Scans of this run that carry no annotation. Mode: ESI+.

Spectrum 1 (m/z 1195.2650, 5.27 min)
| ProductMz | RelativeIntensity |
| --- | --- |
| 226.1188 | 1000 |
| 436.2556 | 412 |
| 183.1490 | 405 |
| 381.2151 | 371 |
| 115.0855 | 317 |
| 399.2202 | 289 |
| 286.1389 | 272 |
| 624.3755 | 231 |
| 480.3183 | 224 |
| 327.1702 | 213 |
| 323.1770 | 208 |
| 473.2372 | 199 |
| 511.2836 | 195 |
| 211.1435 | 185 |
| 227.1224 | 184 |
| 371.2315 | 178 |
| 169.1311 | 174 |
| 268.1267 | 170 |
| 354.1876 | 151 |
| 233.1289 | 151 |
| 784.4688 | 149 |
| 355.1799 | 145 |

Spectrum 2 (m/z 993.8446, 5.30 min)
| ProductMz | RelativeIntensity |
| --- | --- |
| 226.1191 | 1000 |
| 211.1420 | 492 |
| 183.1489 | 479 |
| 323.1729 | 290 |
| 453.2405 | 288 |
| 354.1744 | 279 |
| 198.1228 | 263 |
| 436.2549 | 225 |
| 410.2413 | 221 |
| 624.3681 | 207 |
| 197.1315 | 183 |
| 217.1365 | 178 |
| 911.4894 | 176 |
| 282.1825 | 173 |
| 169.1324 | 169 |
| 245.1295 | 167 |
| 257.1236 | 159 |
| 207.1167 | 149 |
| 598.3041 | 147 |
| 226.1544 | 146 |
| 415.2590 | 144 |
| 212.1388 | 141 |

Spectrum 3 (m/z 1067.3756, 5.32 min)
| ProductMz | RelativeIntensity |
| --- | --- |
| 226.1177 | 1000 |
| 183.1491 | 662 |
| 211.1440 | 360 |
| 436.2556 | 358 |
| 323.1694 | 302 |
| 217.1360 | 229 |
| 339.2010 | 195 |
| 354.1773 | 178 |
| 572.3242 | 176 |
| 862.4762 | 171 |
| 227.1213 | 146 |
| 280.1717 | 138 |
| 753.4527 | 135 |
| 110.0698 | 130 |
| 640.3675 | 130 |
| 226.1541 | 128 |
| 697.3751 | 127 |
| 309.1552 | 127 |
| 470.2379 | 126 |
| 578.2926 | 125 |
| 169.1324 | 121 |
| 197.1281 | 118 |

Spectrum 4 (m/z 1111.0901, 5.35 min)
| ProductMz | RelativeIntensity |
| --- | --- |
| 226.1192 | 1000 |
| 183.1492 | 435 |
| 211.1426 | 393 |
| 115.0877 | 359 |
| 323.1729 | 281 |
| 436.2545 | 232 |
| 566.3260 | 210 |
| 453.2462 | 196 |
| 511.2852 | 186 |
| 410.2389 | 175 |
| 268.1646 | 156 |
| 367.2363 | 149 |
| 624.3708 | 146 |
| 340.1615 | 141 |
| 480.3138 | 130 |
| 911.4999 | 130 |
| 408.2614 | 125 |
| 570.2952 | 124 |
| 440.2552 | 122 |
| 523.3251 | 121 |
| 252.1066 | 119 |
| 572.3289 | 116 |

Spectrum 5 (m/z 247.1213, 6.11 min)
| ProductMz | RelativeIntensity |
| --- | --- |
| 247.1227 | 1000 |
| 229.1076 | 291 |
| 211.0998 | 238 |
| 105.0497 | 122 |
| 221.0704 | 118 |
| 105.0251 | 94 |
| 95.0873 | 94 |
| 148.0762 | 88 |
| 159.1230 | 82 |
| 150.0666 | 81 |
| 231.0866 | 78 |
| 106.0633 | 76 |
| 231.1469 | 71 |
| 211.0571 | 70 |
| 213.0578 | 70 |
| 109.1042 | 70 |
| 146.9947 | 67 |
| 232.1039 | 64 |
| 115.0127 | 64 |
| 230.1058 | 64 |
| 173.0446 | 63 |
| 119.0878 | 60 |

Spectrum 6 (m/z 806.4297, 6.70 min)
| ProductMz | RelativeIntensity |
| --- | --- |
| 341.3042 | 1000 |
| 560.3317 | 771 |
| 342.3085 | 246 |
| 561.3370 | 244 |
| 542.3235 | 208 |
| 220.0363 | 166 |
| 152.0683 | 149 |
| 572.3423 | 142 |
| 140.0664 | 116 |
| 122.0622 | 114 |
| 590.3470 | 110 |
| 608.3563 | 76 |
| 788.4243 | 71 |
| 286.2905 | 57 |
| 366.0367 | 54 |
| 343.3199 | 52 |
| 480.3539 | 52 |
| 601.0856 | 48 |
| 432.4960 | 47 |
| 276.0606 | 46 |
| 369.1489 | 46 |
| 227.1370 | 44 |

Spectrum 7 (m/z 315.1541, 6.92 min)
| ProductMz | RelativeIntensity |
| --- | --- |
| 275.1519 | 1000 |
| 293.1637 | 485 |
| 149.0613 | 173 |
| 257.1412 | 173 |
| 239.1351 | 157 |
| 105.0335 | 99 |
| 294.1697 | 84 |
| 276.1622 | 66 |
| 269.0823 | 65 |
| 240.1348 | 64 |
| 315.1571 | 58 |
| 271.1025 | 57 |
| 253.0913 | 47 |
| 257.1062 | 47 |
| 291.1390 | 45 |
| 219.1716 | 43 |
| 201.0407 | 41 |

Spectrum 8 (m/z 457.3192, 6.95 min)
| ProductMz | RelativeIntensity |
| --- | --- |
| 275.1534 | 1000 |
| 293.1631 | 515 |
| 257.1422 | 158 |
| 276.1569 | 142 |
| 239.1320 | 137 |
| 311.1726 | 83 |
| 294.1667 | 56 |
| 277.1869 | 54 |

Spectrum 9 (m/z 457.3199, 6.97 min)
| ProductMz | RelativeIntensity |
| --- | --- |
| 275.1538 | 1000 |
| 293.1631 | 539 |
| 257.1420 | 193 |
| 239.1331 | 109 |
| 277.1876 | 105 |
| 276.1546 | 90 |
| 311.1725 | 64 |

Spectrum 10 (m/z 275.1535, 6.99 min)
| ProductMz | RelativeIntensity |
| --- | --- |
| 275.1538 | 1000 |
| 257.1402 | 245 |
| 239.1310 | 238 |
| 179.1124 | 34 |
| 217.0750 | 31 |
| 84.9634 | 27 |
| 192.0970 | 25 |
| 237.1377 | 21 |
| 176.0794 | 21 |
| 226.1511 | 21 |
| 191.0977 | 20 |
| 207.1108 | 20 |
| 173.1094 | 19 |
| 165.0704 | 17 |
| 216.1092 | 17 |

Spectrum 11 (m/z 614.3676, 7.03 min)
| ProductMz | RelativeIntensity |
| --- | --- |
| 341.3058 | 1000 |
| 140.0714 | 247 |
| 158.0822 | 235 |
| 560.3391 | 216 |
| 342.3099 | 162 |
| 542.3206 | 161 |
| 176.0911 | 114 |
| 220.0418 | 98 |
| 294.0809 | 96 |
| 337.1098 | 87 |
| 276.0569 | 84 |
| 435.1917 | 68 |
| 422.8155 | 67 |
| 260.0252 | 67 |
| 275.1520 | 62 |
| 539.2338 | 59 |
| 310.9091 | 58 |
| 575.3593 | 58 |
| 575.2898 | 57 |
| 137.1309 | 54 |
| 110.0633 | 52 |
| 175.0106 | 51 |

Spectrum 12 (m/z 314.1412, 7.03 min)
| ProductMz | RelativeIntensity |
| --- | --- |
| 275.1517 | 1000 |
| 293.1633 | 613 |
| 257.1432 | 512 |
| 239.1335 | 336 |
| 149.0616 | 312 |
| 105.0325 | 221 |
| 130.9789 | 114 |
| 255.1038 | 114 |
| 276.1535 | 101 |
| 205.0630 | 101 |
| 312.1790 | 95 |
| 267.0025 | 91 |
| 272.1068 | 86 |
| 178.9766 | 83 |
| 231.1438 | 75 |
| 310.1372 | 73 |
| 155.0203 | 72 |
| 156.9827 | 71 |
| 277.1610 | 68 |
| 271.1009 | 67 |
| 292.0573 | 65 |
| 195.0569 | 64 |

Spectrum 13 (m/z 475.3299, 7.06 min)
| ProductMz | RelativeIntensity |
| --- | --- |
| 275.1523 | 1000 |
| 293.1652 | 364 |
| 239.1318 | 185 |
| 257.1460 | 131 |
| 276.1562 | 68 |
| 93.0765 | 46 |
| 350.1255 | 45 |
| 366.2414 | 42 |
| 298.1779 | 41 |
| 364.0519 | 41 |
| 277.1743 | 40 |

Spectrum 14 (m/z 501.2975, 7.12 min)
| ProductMz | RelativeIntensity |
| --- | --- |
| 461.2640 | 1000 |
| 341.3037 | 428 |
| 443.2573 | 142 |
| 195.0006 | 100 |
| 342.3109 | 73 |
| 381.2968 | 68 |
| 459.2432 | 61 |
| 176.9977 | 54 |
| 313.1135 | 52 |
| 236.1491 | 52 |
| 270.1238 | 51 |
| 321.1942 | 49 |
| 306.1507 | 47 |
| 370.0967 | 46 |
| 139.9608 | 44 |
| 477.9976 | 42 |
| 246.9900 | 41 |

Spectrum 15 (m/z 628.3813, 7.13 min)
| ProductMz | RelativeIntensity |
| --- | --- |
| 341.3056 | 1000 |
| 574.3562 | 331 |
| 325.2330 | 316 |
| 234.0522 | 219 |
| 342.3079 | 203 |
| 136.0763 | 167 |
| 326.2391 | 114 |
| 575.3511 | 108 |
| 556.3397 | 94 |
| 308.0931 | 88 |
| 154.0852 | 82 |
| 343.3099 | 73 |
| 557.3422 | 72 |
| 341.3701 | 52 |
| 361.1884 | 49 |
| 290.0688 | 47 |
| 484.2005 | 46 |
| 276.0604 | 44 |
| 172.0991 | 44 |
| 184.0643 | 43 |
| 324.0768 | 43 |
| 531.6965 | 43 |

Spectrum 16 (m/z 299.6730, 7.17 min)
| ProductMz | RelativeIntensity |
| --- | --- |
| 283.1587 | 1000 |
| 265.1476 | 320 |
| 136.9298 | 235 |
| 190.9577 | 183 |
| 275.1505 | 166 |
| 228.9853 | 164 |
| 154.9418 | 154 |
| 213.9590 | 152 |
| 151.0630 | 147 |
| 175.0281 | 129 |
| 143.0023 | 123 |
| 266.1534 | 118 |
| 136.9916 | 111 |
| 193.0466 | 105 |
| 90.9474 | 102 |
| 206.0778 | 102 |
| 222.1216 | 100 |
| 199.1011 | 98 |
| 146.9930 | 95 |
| 176.9630 | 94 |
| 140.8947 | 94 |
| 187.0915 | 94 |

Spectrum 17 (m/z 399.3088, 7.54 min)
| ProductMz | RelativeIntensity |
| --- | --- |
| 399.3112 | 1000 |
| 244.9229 | 117 |
| 216.9815 | 104 |
| 183.8760 | 90 |
| 357.2387 | 89 |
| 375.9813 | 88 |
| 242.9562 | 82 |
| 160.9976 | 78 |
| 232.8817 | 75 |
| 264.2693 | 75 |
| 197.0239 | 73 |
| 346.1759 | 71 |
| 292.8818 | 69 |
| 319.1908 | 69 |
| 152.9603 | 68 |
| 355.9415 | 67 |
| 129.0169 | 65 |
| 143.0023 | 62 |
| 273.9318 | 62 |
| 117.9621 | 62 |
| 246.2267 | 61 |
| 359.2378 | 60 |

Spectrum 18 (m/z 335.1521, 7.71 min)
| ProductMz | RelativeIntensity |
| --- | --- |
| 317.1770 | 1000 |
| 318.1853 | 450 |
| 174.9929 | 446 |
| 140.9846 | 402 |
| 333.1557 | 321 |
| 189.0040 | 242 |
| 142.9802 | 210 |
| 146.9984 | 192 |
| 165.0000 | 192 |
| 143.0041 | 189 |
| 241.0603 | 175 |
| 161.0129 | 173 |
| 149.0599 | 172 |
| 163.0064 | 164 |
| 131.0026 | 163 |
| 150.0642 | 160 |
| 168.9946 | 156 |
| 177.0216 | 152 |
| 233.0217 | 146 |
| 236.0441 | 146 |
| 203.0208 | 143 |
| 149.0112 | 141 |

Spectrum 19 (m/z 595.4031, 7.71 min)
| ProductMz | RelativeIntensity |
| --- | --- |
| 335.1888 | 1000 |
| 317.1792 | 944 |
| 336.1932 | 285 |
| 319.1590 | 172 |
| 318.1857 | 147 |
| 337.1678 | 107 |
| 169.0331 | 45 |

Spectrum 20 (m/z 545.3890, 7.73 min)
| ProductMz | RelativeIntensity |
| --- | --- |
| 335.1891 | 1000 |
| 317.1794 | 795 |
| 318.1832 | 140 |
| 336.1937 | 123 |
| 337.2003 | 51 |

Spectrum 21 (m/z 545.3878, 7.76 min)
| ProductMz | RelativeIntensity |
| --- | --- |
| 335.1870 | 1000 |
| 317.1793 | 841 |
| 336.1911 | 247 |
| 318.1808 | 105 |
| 337.1921 | 55 |

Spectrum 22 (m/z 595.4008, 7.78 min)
| ProductMz | RelativeIntensity |
| --- | --- |
| 335.1879 | 1000 |
| 317.1785 | 476 |
| 336.1908 | 157 |
| 318.1798 | 123 |
| 319.1596 | 71 |
| 173.0103 | 53 |
| 258.0560 | 50 |
| 189.0157 | 50 |
| 339.1658 | 48 |
| 169.1166 | 42 |

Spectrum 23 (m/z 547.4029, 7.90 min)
| ProductMz | RelativeIntensity |
| --- | --- |
| 329.2000 | 1000 |
| 311.1877 | 784 |
| 293.1788 | 166 |
| 312.1927 | 165 |
| 330.1975 | 135 |
| 294.1803 | 108 |
| 331.2077 | 43 |

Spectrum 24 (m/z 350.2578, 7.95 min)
| ProductMz | RelativeIntensity |
| --- | --- |
| 331.2175 | 1000 |
| 313.2043 | 460 |
| 167.0206 | 257 |
| 149.0092 | 230 |
| 223.0467 | 183 |
| 295.1936 | 173 |
| 313.2779 | 161 |
| 131.0061 | 149 |
| 185.0330 | 145 |
| 332.2181 | 137 |
| 95.0879 | 135 |
| 81.0748 | 105 |
| 112.0251 | 91 |
| 295.2799 | 85 |
| 107.0860 | 83 |
| 133.0997 | 83 |
| 200.1320 | 77 |
| 257.2523 | 73 |
| 307.1451 | 73 |
| 187.1513 | 72 |
| 105.0730 | 71 |
| 174.9942 | 69 |

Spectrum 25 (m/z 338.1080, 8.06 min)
| ProductMz | RelativeIntensity |
| --- | --- |
| 189.0054 | 1000 |
| 174.9909 | 973 |
| 319.1918 | 951 |
| 140.9857 | 597 |
| 157.0147 | 564 |
| 131.0015 | 544 |
| 185.0085 | 543 |
| 169.0151 | 536 |
| 170.9944 | 515 |
| 187.0041 | 453 |
| 161.0110 | 410 |
| 165.0130 | 382 |
| 153.0189 | 369 |
| 142.9832 | 366 |
| 182.9967 | 352 |
| 172.9907 | 350 |
| 159.0079 | 330 |
| 205.0542 | 286 |
| 150.9790 | 278 |
| 203.0262 | 270 |
| 168.9799 | 263 |
| 225.0390 | 258 |

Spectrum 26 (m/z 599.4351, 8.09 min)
| ProductMz | RelativeIntensity |
| --- | --- |
| 337.2052 | 1000 |
| 338.2101 | 241 |
| 355.2148 | 230 |
| 319.1943 | 227 |
| 320.1990 | 65 |
| 356.2215 | 45 |

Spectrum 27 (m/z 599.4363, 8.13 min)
| ProductMz | RelativeIntensity |
| --- | --- |
| 337.2057 | 1000 |
| 319.1922 | 291 |
| 355.2143 | 271 |
| 338.2080 | 254 |
| 320.2000 | 94 |
| 356.2171 | 46 |

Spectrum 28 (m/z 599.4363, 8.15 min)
| ProductMz | RelativeIntensity |
| --- | --- |
| 337.2054 | 1000 |
| 319.1938 | 274 |
| 355.2179 | 194 |
| 338.2083 | 176 |
| 320.1969 | 67 |

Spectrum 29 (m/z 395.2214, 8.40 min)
| ProductMz | RelativeIntensity |
| --- | --- |
| 174.9900 | 1000 |
| 189.0083 | 894 |
| 177.0035 | 352 |
| 191.0031 | 321 |
| 116.9840 | 294 |
| 148.9628 | 290 |
| 131.0022 | 288 |
| 172.9886 | 230 |
| 185.0102 | 228 |
| 156.9806 | 192 |
| 199.0276 | 185 |
| 157.0134 | 176 |
| 170.9960 | 175 |
| 369.1979 | 171 |
| 118.9628 | 165 |
| 159.0094 | 161 |
| 181.0499 | 155 |
| 179.0007 | 154 |
| 173.0150 | 144 |
| 163.0078 | 142 |
| 183.0527 | 133 |
| 153.0199 | 132 |

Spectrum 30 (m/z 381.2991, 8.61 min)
| ProductMz | RelativeIntensity |
| --- | --- |
| 174.9893 | 1000 |
| 185.0134 | 984 |
| 189.0050 | 806 |
| 203.0210 | 665 |
| 199.0281 | 524 |
| 170.9968 | 417 |
| 142.9990 | 354 |
| 187.0080 | 316 |
| 171.0302 | 315 |
| 167.0382 | 308 |
| 130.9989 | 291 |
| 161.0122 | 284 |
| 149.0091 | 269 |
| 191.0005 | 260 |
| 157.0163 | 230 |
| 201.0200 | 227 |
| 181.0509 | 223 |
| 153.0216 | 222 |
| 176.9906 | 222 |
| 169.0121 | 221 |
| 128.9848 | 199 |
| 172.9920 | 172 |

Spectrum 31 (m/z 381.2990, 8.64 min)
| ProductMz | RelativeIntensity |
| --- | --- |
| 189.0060 | 1000 |
| 174.9910 | 668 |
| 203.0207 | 582 |
| 170.9953 | 472 |
| 185.0127 | 455 |
| 143.0016 | 325 |
| 199.0264 | 303 |
| 167.0372 | 268 |
| 201.0229 | 257 |
| 181.0498 | 216 |
| 179.0394 | 213 |
| 131.0002 | 203 |
| 217.0357 | 200 |
| 153.0203 | 198 |
| 235.1031 | 194 |
| 161.0122 | 189 |
| 205.0149 | 182 |
| 209.0854 | 177 |
| 184.0728 | 164 |
| 191.0016 | 157 |
| 156.9810 | 151 |
| 213.0413 | 149 |

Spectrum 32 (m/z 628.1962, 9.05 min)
| ProductMz | RelativeIntensity |
| --- | --- |
| 355.0733 | 1000 |
| 299.0630 | 806 |
| 223.0645 | 504 |
| 356.0699 | 471 |
| 225.0433 | 430 |
| 285.0117 | 341 |
| 359.0276 | 316 |
| 357.0706 | 254 |
| 373.0848 | 227 |
| 267.0004 | 216 |
| 300.0618 | 156 |
| 303.0171 | 151 |
| 361.0326 | 146 |
| 207.0343 | 133 |
| 281.0511 | 127 |
| 287.0048 | 125 |
| 429.0898 | 110 |
| 268.9781 | 105 |
| 224.0700 | 104 |
| 286.0103 | 104 |
| 372.0995 | 101 |
| 432.0882 | 90 |

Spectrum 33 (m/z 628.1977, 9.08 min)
| ProductMz | RelativeIntensity |
| --- | --- |
| 355.0735 | 1000 |
| 299.0626 | 868 |
| 223.0645 | 676 |
| 285.0092 | 617 |
| 225.0431 | 505 |
| 359.0299 | 485 |
| 303.0228 | 395 |
| 356.0735 | 382 |
| 357.0694 | 379 |
| 267.0001 | 261 |
| 371.1057 | 236 |
| 341.0201 | 223 |
| 281.0521 | 216 |
| 373.0833 | 188 |
| 167.0600 | 173 |
| 300.0636 | 139 |
| 287.0099 | 119 |
| 297.0824 | 112 |
| 372.1057 | 97 |
| 224.0594 | 96 |
| 286.0103 | 93 |
| 304.0284 | 93 |

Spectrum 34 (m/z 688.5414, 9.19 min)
| ProductMz | RelativeIntensity |
| --- | --- |
| 264.2698 | 1000 |
| 490.4648 | 260 |
| 265.2701 | 217 |
| 252.2715 | 142 |
| 282.2798 | 126 |
| 491.4688 | 119 |
| 224.2383 | 109 |
| 508.4693 | 108 |
| 253.2680 | 91 |
| 478.4590 | 77 |
| 236.2345 | 76 |
| 670.5318 | 67 |
| 254.2448 | 61 |
| 135.1151 | 51 |
| 337.2299 | 44 |
| 184.0782 | 43 |
| 321.8017 | 41 |

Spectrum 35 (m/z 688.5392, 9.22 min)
| ProductMz | RelativeIntensity |
| --- | --- |
| 264.2708 | 1000 |
| 252.2705 | 512 |
| 236.2375 | 311 |
| 265.2739 | 262 |
| 490.4642 | 179 |
| 508.4713 | 162 |
| 282.2807 | 158 |
| 184.0734 | 154 |
| 478.4602 | 130 |
| 492.4846 | 129 |
| 266.2775 | 121 |
| 224.2389 | 119 |
| 125.0950 | 96 |
| 244.2245 | 78 |
| 491.4642 | 72 |
| 254.2451 | 63 |
| 247.2485 | 63 |
| 597.1815 | 63 |
| 208.9137 | 61 |
| 520.9888 | 56 |
| 370.7827 | 51 |
| 685.4327 | 50 |

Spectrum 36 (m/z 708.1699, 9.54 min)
| ProductMz | RelativeIntensity |
| --- | --- |
| 708.1735 | 1000 |
| 184.0751 | 291 |
| 356.0772 | 282 |
| 358.0671 | 259 |
| 357.0689 | 215 |
| 301.0596 | 209 |
| 375.0809 | 134 |
| 361.0339 | 128 |
| 360.0805 | 115 |
| 374.0972 | 105 |
| 433.0930 | 102 |
| 302.0635 | 96 |
| 431.0857 | 94 |
| 225.0418 | 83 |
| 362.0262 | 83 |
| 432.0779 | 79 |
| 266.9933 | 77 |
| 706.4725 | 77 |
| 355.0635 | 76 |
| 359.0244 | 67 |
| 167.0554 | 61 |
| 381.2236 | 61 |

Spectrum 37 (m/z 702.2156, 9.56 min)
| ProductMz | RelativeIntensity |
| --- | --- |
| 355.0704 | 1000 |
| 223.0646 | 700 |
| 359.0279 | 637 |
| 299.0627 | 569 |
| 184.0733 | 528 |
| 225.0440 | 426 |
| 356.0717 | 342 |
| 285.0111 | 338 |
| 300.0644 | 261 |
| 341.0213 | 250 |
| 371.1013 | 250 |
| 429.0914 | 246 |
| 360.0288 | 198 |
| 357.0724 | 177 |
| 373.0844 | 169 |
| 303.0199 | 166 |
| 445.1217 | 164 |
| 167.0551 | 153 |
| 250.2511 | 142 |
| 430.0922 | 142 |
| 286.0091 | 141 |
| 301.0599 | 122 |

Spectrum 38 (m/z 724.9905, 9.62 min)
| ProductMz | RelativeIntensity |
| --- | --- |
| 475.2921 | 1000 |
| 87.0449 | 850 |
| 417.2504 | 639 |
| 592.3689 | 525 |
| 157.1226 | 519 |
| 704.4695 | 515 |
| 476.2963 | 488 |
| 534.3414 | 485 |
| 123.1153 | 431 |
| 201.1228 | 431 |
| 631.3968 | 418 |
| 366.1112 | 408 |
| 591.3683 | 408 |
| 97.0638 | 398 |
| 137.0959 | 385 |
| 415.2556 | 378 |
| 99.0831 | 348 |
| 457.2779 | 344 |
| 261.0651 | 334 |
| 708.5051 | 334 |
| 206.1367 | 328 |
| 386.0038 | 324 |

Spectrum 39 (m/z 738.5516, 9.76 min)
| ProductMz | RelativeIntensity |
| --- | --- |
| 738.5545 | 1000 |
| 597.4890 | 120 |
| 117.0899 | 66 |
| 735.4467 | 66 |
| 108.0858 | 50 |
| 520.4647 | 50 |
| 483.3598 | 48 |
| 611.2271 | 46 |
| 100.0838 | 41 |
| 300.2365 | 41 |
| 452.3002 | 41 |
| 593.9678 | 41 |
| 736.5131 | 41 |
| 151.9937 | 38 |
| 184.0718 | 37 |

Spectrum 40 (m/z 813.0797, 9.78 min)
| ProductMz | RelativeIntensity |
| --- | --- |
| 184.0736 | 1000 |
| 679.4546 | 319 |
| 175.1339 | 304 |
| 563.3732 | 282 |
| 389.2523 | 263 |
| 621.4283 | 263 |
| 505.3387 | 224 |
| 796.5417 | 219 |
| 447.3017 | 210 |
| 117.0922 | 196 |
| 233.1834 | 179 |
| 157.1219 | 134 |
| 506.3359 | 118 |
| 387.2335 | 116 |
| 737.4956 | 111 |
| 115.0776 | 109 |
| 313.1904 | 104 |
| 795.5576 | 99 |
| 448.2887 | 94 |
| 331.7403 | 92 |
| 390.2502 | 89 |
| 680.4634 | 87 |

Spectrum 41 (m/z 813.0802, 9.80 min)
| ProductMz | RelativeIntensity |
| --- | --- |
| 184.0741 | 1000 |
| 447.2935 | 266 |
| 389.2553 | 222 |
| 505.3321 | 196 |
| 679.4670 | 149 |
| 795.5404 | 147 |
| 621.4086 | 139 |
| 563.3805 | 136 |
| 117.0913 | 111 |
| 175.1303 | 94 |
| 448.2963 | 93 |
| 680.4428 | 85 |
| 173.1199 | 83 |
| 737.5017 | 81 |
| 115.0736 | 79 |
| 233.1741 | 77 |
| 564.3780 | 72 |
| 333.2198 | 70 |
| 622.4395 | 70 |
| 331.2174 | 64 |
| 677.4459 | 64 |
| 506.3611 | 62 |

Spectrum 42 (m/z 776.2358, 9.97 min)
| ProductMz | RelativeIntensity |
| --- | --- |
| 355.0718 | 1000 |
| 299.0636 | 509 |
| 359.0314 | 369 |
| 223.0644 | 273 |
| 356.0728 | 264 |
| 371.1038 | 243 |
| 429.0897 | 187 |
| 357.0684 | 168 |
| 373.0855 | 152 |
| 341.0197 | 140 |
| 225.0448 | 138 |
| 285.0107 | 133 |
| 281.0529 | 122 |
| 300.0655 | 112 |
| 360.0269 | 98 |
| 303.0202 | 92 |
| 167.0588 | 87 |
| 415.0356 | 86 |
| 372.1063 | 82 |
| 297.0874 | 75 |
| 301.0642 | 75 |
| 431.0816 | 74 |

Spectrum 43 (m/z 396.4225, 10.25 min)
| ProductMz | RelativeIntensity |
| --- | --- |
| 396.4239 | 1000 |
| 394.3433 | 141 |
| 284.2957 | 124 |
| 172.1718 | 87 |
| 125.0918 | 60 |
| 228.2038 | 52 |
| 160.0997 | 50 |
| 242.2550 | 49 |

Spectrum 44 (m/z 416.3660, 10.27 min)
| ProductMz | RelativeIntensity |
| --- | --- |
| 151.0754 | 1000 |
| 416.3651 | 279 |
| 191.1084 | 276 |
| 150.0680 | 228 |
| 152.0811 | 168 |
| 177.0913 | 80 |
| 122.0744 | 58 |
| 192.1091 | 53 |
| 123.0788 | 52 |
| 164.0862 | 46 |

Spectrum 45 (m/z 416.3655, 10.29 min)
| ProductMz | RelativeIntensity |
| --- | --- |
| 151.0754 | 1000 |
| 191.1064 | 180 |
| 416.3672 | 179 |
| 150.0687 | 173 |
| 152.0803 | 73 |
| 177.0896 | 66 |
| 192.1095 | 63 |
| 163.0732 | 46 |

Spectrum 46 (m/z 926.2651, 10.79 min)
| ProductMz | RelativeIntensity |
| --- | --- |
| 355.0689 | 1000 |
| 371.1027 | 583 |
| 359.0309 | 496 |
| 299.0632 | 425 |
| 356.0782 | 406 |
| 429.0950 | 385 |
| 357.0703 | 358 |
| 225.0407 | 265 |
| 223.0638 | 244 |
| 372.1088 | 243 |
| 430.0889 | 216 |
| 431.0873 | 193 |
| 297.0867 | 191 |
| 445.1232 | 181 |
| 285.0057 | 154 |
| 373.0852 | 147 |
| 342.0204 | 145 |
| 301.0632 | 141 |
| 281.0502 | 130 |
| 361.0215 | 127 |
| 167.0615 | 112 |
| 503.1193 | 106 |

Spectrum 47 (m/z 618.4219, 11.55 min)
| ProductMz | RelativeIntensity |
| --- | --- |
| 540.0057 | 1000 |
| 558.0183 | 917 |
| 133.9727 | 503 |
| 455.9872 | 358 |
| 204.9778 | 306 |
| 125.9943 | 275 |
| 394.0217 | 261 |
| 414.0003 | 258 |
| 417.0165 | 253 |
| 283.2613 | 250 |
| 311.9431 | 250 |
| 391.9790 | 239 |
| 291.9296 | 225 |
| 267.9492 | 219 |
| 291.2301 | 219 |
| 163.0010 | 214 |

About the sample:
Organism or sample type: Homo sapiens
MS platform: maXis
Study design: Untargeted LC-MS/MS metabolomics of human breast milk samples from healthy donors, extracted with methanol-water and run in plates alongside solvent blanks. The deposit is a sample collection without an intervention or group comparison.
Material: breast milk
Method: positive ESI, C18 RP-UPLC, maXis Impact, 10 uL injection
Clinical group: healthy
Extract: methanol-water (4:1)
Keywords: breast milk, GNPS, SEED CMI
